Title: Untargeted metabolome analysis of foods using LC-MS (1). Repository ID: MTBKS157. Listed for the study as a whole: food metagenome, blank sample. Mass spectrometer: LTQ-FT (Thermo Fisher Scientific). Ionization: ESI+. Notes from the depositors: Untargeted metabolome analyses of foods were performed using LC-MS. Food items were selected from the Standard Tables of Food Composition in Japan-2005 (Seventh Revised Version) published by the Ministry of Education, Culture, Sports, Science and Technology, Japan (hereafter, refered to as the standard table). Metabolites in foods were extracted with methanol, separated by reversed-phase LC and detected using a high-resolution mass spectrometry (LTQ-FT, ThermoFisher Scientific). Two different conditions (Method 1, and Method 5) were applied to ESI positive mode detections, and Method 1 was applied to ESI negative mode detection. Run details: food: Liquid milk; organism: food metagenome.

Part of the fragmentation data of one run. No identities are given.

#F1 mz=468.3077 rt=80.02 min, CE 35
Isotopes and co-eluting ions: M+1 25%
[mass=451.4109;height=100 mass=450.4160;height=25 mass=184.1354;height=17 mass=185.1606;height=2]

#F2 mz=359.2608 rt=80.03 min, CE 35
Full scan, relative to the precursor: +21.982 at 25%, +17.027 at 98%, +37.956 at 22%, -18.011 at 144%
[mass=341.1974;height=100 mass=251.2265;height=18 mass=265.3069;height=10 mass=323.1196;height=5 mass=202.8201;height=4 mass=251.9038;height=3 mass=247.2157;height=2 mass=316.2742;height=2 mass=233.1760;height=2 mass=235.1445;height=2 mass=299.2788;height=2 mass=262.7773;height=2]

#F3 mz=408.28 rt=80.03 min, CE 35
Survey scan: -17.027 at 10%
[mass=390.3954;height=100 mass=323.3619;height=61 mass=341.2572;height=50 mass=358.9150;height=38 mass=391.1916;height=35 mass=175.1894;height=28 mass=257.2726;height=24 mass=362.3926;height=17 mass=337.2517;height=15 mass=243.0726;height=12 mass=118.9016;height=11 mass=144.8443;height=10 mass=215.0423;height=10 mass=279.2118;height=9 mass=227.1905;height=8 mass=371.9304;height=8 mass=364.3444;height=7 mass=350.8591;height=7]

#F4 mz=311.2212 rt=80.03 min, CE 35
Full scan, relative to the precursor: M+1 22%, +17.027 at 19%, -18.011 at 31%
[mass=293.2119;height=100 mass=253.2117;height=6 mass=229.2342;height=5 mass=269.1748;height=4 mass=283.2498;height=4 mass=257.1667;height=3 mass=185.1933;height=3 mass=294.1524;height=2 mass=270.0346;height=2 mass=155.1381;height=2 mass=181.2114;height=2 mass=265.1447;height=2]

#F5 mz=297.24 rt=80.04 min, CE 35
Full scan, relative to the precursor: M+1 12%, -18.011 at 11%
[mass=279.2088;height=100 mass=239.1496;height=9 mass=196.9741;height=5 mass=193.0932;height=5 mass=152.8646;height=4 mass=182.9264;height=4 mass=225.2119;height=4 mass=237.2205;height=4 mass=227.0432;height=2]

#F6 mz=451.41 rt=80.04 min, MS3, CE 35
[mass=392.2429;height=100 mass=256.4915;height=3 mass=211.3834;height=3]

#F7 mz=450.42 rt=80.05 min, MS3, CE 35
[mass=392.4309;height=100 mass=151.1312;height=43 mass=211.0022;height=16 mass=391.3067;height=15 mass=162.9258;height=10]

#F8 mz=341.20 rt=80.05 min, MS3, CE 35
[mass=323.2128;height=100 mass=121.0305;height=39 mass=321.1873;height=38 mass=134.9245;height=37 mass=186.7552;height=29 mass=299.4579;height=16 mass=159.0581;height=14 mass=199.2608;height=14 mass=265.0295;height=12]

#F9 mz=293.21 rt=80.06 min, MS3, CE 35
[mass=275.2517;height=100 mass=208.8660;height=32 mass=191.3320;height=17 mass=193.2669;height=14 mass=251.0964;height=14 mass=221.3034;height=13 mass=195.1055;height=11 mass=274.5546;height=9 mass=167.1965;height=8 mass=225.1807;height=7 mass=163.0938;height=7 mass=257.1912;height=6 mass=210.8118;height=6 mass=247.3228;height=4 mass=237.3787;height=4 mass=142.9337;height=4 mass=215.2531;height=4 mass=145.4643;height=3]

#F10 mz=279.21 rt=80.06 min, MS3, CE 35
[mass=221.1885;height=100 mass=261.1600;height=78 mass=243.2190;height=66 mass=211.3887;height=36 mass=137.2500;height=34 mass=165.3261;height=29 mass=235.4702;height=27 mass=150.9801;height=26 mass=197.0596;height=23 mass=237.1746;height=20 mass=182.7695;height=20 mass=181.2669;height=18 mass=233.2661;height=15 mass=203.2690;height=15 mass=175.3516;height=14 mass=219.2484;height=12 mass=97.0188;height=12 mass=143.0117;height=11]

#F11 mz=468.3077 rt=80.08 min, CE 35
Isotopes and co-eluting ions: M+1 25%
[mass=451.3846;height=100 mass=184.1178;height=20 mass=450.3589;height=9 mass=185.1042;height=6]

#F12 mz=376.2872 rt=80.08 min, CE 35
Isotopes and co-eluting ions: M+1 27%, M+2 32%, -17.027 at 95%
[mass=358.2033;height=100 mass=327.2331;height=58 mass=149.0940;height=52 mass=359.2968;height=44 mass=195.1992;height=16 mass=309.2581;height=16 mass=306.2879;height=14 mass=367.3037;height=13 mass=111.0454;height=12 mass=199.1650;height=9 mass=242.9374;height=8 mass=276.2181;height=8 mass=143.1875;height=7]

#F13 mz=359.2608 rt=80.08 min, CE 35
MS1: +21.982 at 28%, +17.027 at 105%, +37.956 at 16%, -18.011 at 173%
[mass=341.2509;height=100 mass=251.1477;height=9 mass=264.7890;height=5 mass=341.8793;height=4 mass=315.3239;height=4 mass=323.3930;height=3 mass=266.1631;height=3 mass=291.0805;height=2 mass=134.8956;height=2]

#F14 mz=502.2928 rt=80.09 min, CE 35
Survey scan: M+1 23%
[mass=484.2747;height=100 mass=361.3572;height=54 mass=475.6649;height=13 mass=441.4018;height=10 mass=330.6958;height=7 mass=455.8095;height=6 mass=485.1873;height=4 mass=453.0558;height=4 mass=458.9479;height=2]

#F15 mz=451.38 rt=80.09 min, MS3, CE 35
[mass=392.3396;height=100 mass=391.7171;height=54 mass=256.5815;height=7 mass=181.9438;height=4 mass=166.2037;height=3 mass=267.0020;height=3]

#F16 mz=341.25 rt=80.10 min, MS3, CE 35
[mass=323.2056;height=100 mass=173.0576;height=45 mass=158.9353;height=28 mass=135.1322;height=20 mass=121.1567;height=19 mass=185.2747;height=19 mass=150.8878;height=18 mass=311.1206;height=16 mass=233.1446;height=15 mass=201.5932;height=12 mass=165.5835;height=11 mass=187.0680;height=8 mass=299.1757;height=8 mass=251.4089;height=7 mass=163.2769;height=6 mass=215.1288;height=5]

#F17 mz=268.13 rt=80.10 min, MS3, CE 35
[mass=212.0063;height=100 mass=252.1896;height=6 mass=184.1068;height=3]

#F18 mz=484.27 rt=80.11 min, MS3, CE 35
[mass=441.3258;height=100 mass=287.3557;height=53 mass=269.3356;height=25 mass=330.5721;height=14 mass=291.1522;height=8 mass=144.9638;height=7 mass=245.1409;height=7 mass=443.5864;height=7 mass=159.1080;height=6 mass=413.5044;height=5 mass=244.0317;height=4 mass=314.9890;height=3 mass=176.9680;height=3 mass=233.0404;height=3 mass=259.5398;height=2 mass=283.4092;height=2]

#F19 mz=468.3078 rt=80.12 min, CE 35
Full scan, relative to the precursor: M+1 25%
[mass=451.3781;height=100 mass=184.0827;height=24 mass=450.3078;height=21 mass=185.0492;height=5]

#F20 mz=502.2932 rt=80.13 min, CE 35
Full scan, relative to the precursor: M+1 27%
[mass=484.2451;height=100 mass=361.4164;height=60 mass=441.4647;height=12 mass=488.1117;height=4 mass=459.3325;height=3 mass=269.1465;height=3 mass=243.0309;height=2 mass=382.4173;height=2 mass=471.3916;height=2]

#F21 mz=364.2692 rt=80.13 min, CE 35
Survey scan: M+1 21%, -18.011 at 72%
[mass=346.2810;height=100 mass=305.3609;height=100 mass=347.0366;height=81 mass=138.8974;height=24 mass=135.1127;height=23 mass=322.9749;height=21 mass=214.1876;height=17 mass=329.0614;height=16 mass=155.0007;height=14 mass=133.0088;height=12 mass=124.9827;height=12 mass=245.3108;height=12 mass=285.1198;height=10 mass=315.2830;height=9 mass=295.1777;height=9 mass=113.0668;height=8 mass=243.0897;height=7 mass=180.1145;height=6]

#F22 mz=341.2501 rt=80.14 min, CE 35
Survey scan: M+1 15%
[mass=325.2690;height=100 mass=307.3143;height=4 mass=301.3633;height=3]

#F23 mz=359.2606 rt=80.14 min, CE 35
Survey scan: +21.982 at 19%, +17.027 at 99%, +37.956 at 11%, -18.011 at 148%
[mass=341.3507;height=100 mass=251.2906;height=17 mass=264.9080;height=6 mass=323.2335;height=5 mass=291.0461;height=3 mass=120.8634;height=2]

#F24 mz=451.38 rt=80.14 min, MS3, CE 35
[mass=392.4243;height=100 mass=391.3556;height=16 mass=167.1906;height=6 mass=185.2015;height=5 mass=222.1294;height=5 mass=412.1755;height=4 mass=181.9190;height=4 mass=163.0779;height=3 mass=163.9570;height=2 mass=256.3234;height=2]

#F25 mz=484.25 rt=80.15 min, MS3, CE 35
[mass=441.3891;height=100 mass=287.3753;height=57 mass=440.6469;height=15 mass=360.2903;height=14 mass=269.2273;height=12 mass=330.3217;height=8 mass=171.3290;height=8 mass=243.2897;height=8 mass=174.8899;height=7 mass=189.2336;height=7 mass=390.1237;height=7 mass=466.5703;height=7 mass=343.1761;height=6 mass=196.8211;height=6 mass=371.3343;height=5 mass=356.8622;height=5 mass=299.2434;height=4 mass=164.9900;height=4]

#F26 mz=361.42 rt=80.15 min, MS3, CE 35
[mass=145.0888;height=100 mass=201.3353;height=99 mass=147.3260;height=46 mass=269.4296;height=19]

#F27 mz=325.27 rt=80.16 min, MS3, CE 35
[mass=279.3788;height=100 mass=158.9880;height=62 mass=307.0989;height=50 mass=289.3532;height=48 mass=151.2543;height=45 mass=178.2211;height=39 mass=208.8454;height=30 mass=211.2012;height=20 mass=195.1586;height=19 mass=109.1776;height=18 mass=227.1450;height=18 mass=247.2198;height=16 mass=265.3276;height=15]

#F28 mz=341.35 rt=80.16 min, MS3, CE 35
[mass=323.3672;height=100 mass=318.9938;height=36 mass=251.1508;height=34 mass=171.0502;height=20 mass=259.2898;height=20 mass=277.1606;height=20 mass=229.2042;height=11 mass=142.6795;height=11]

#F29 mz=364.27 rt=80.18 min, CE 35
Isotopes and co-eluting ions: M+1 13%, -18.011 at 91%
[mass=346.0898;height=100 mass=347.3078;height=93 mass=333.0916;height=36 mass=170.9942;height=20 mass=311.3138;height=20 mass=168.9294;height=19 mass=340.8386;height=18 mass=318.1394;height=18 mass=327.0985;height=17 mass=160.0487;height=16 mass=225.1049;height=13 mass=149.0793;height=11 mass=303.2142;height=11 mass=304.9689;height=11 mass=278.0346;height=9 mass=173.0162;height=9 mass=141.0511;height=7 mass=292.9831;height=7]

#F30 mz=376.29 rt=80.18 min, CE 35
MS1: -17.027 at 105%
[mass=341.3478;height=100 mass=359.1215;height=85 mass=358.2894;height=32 mass=282.3182;height=16 mass=177.1579;height=12 mass=204.9924;height=12 mass=265.3047;height=11 mass=330.3437;height=11 mass=291.0344;height=10 mass=253.0163;height=8 mass=248.0111;height=7 mass=131.1052;height=6 mass=290.0828;height=6 mass=297.2802;height=5 mass=327.2245;height=5 mass=273.2542;height=4 mass=299.2303;height=4 mass=134.8515;height=4]
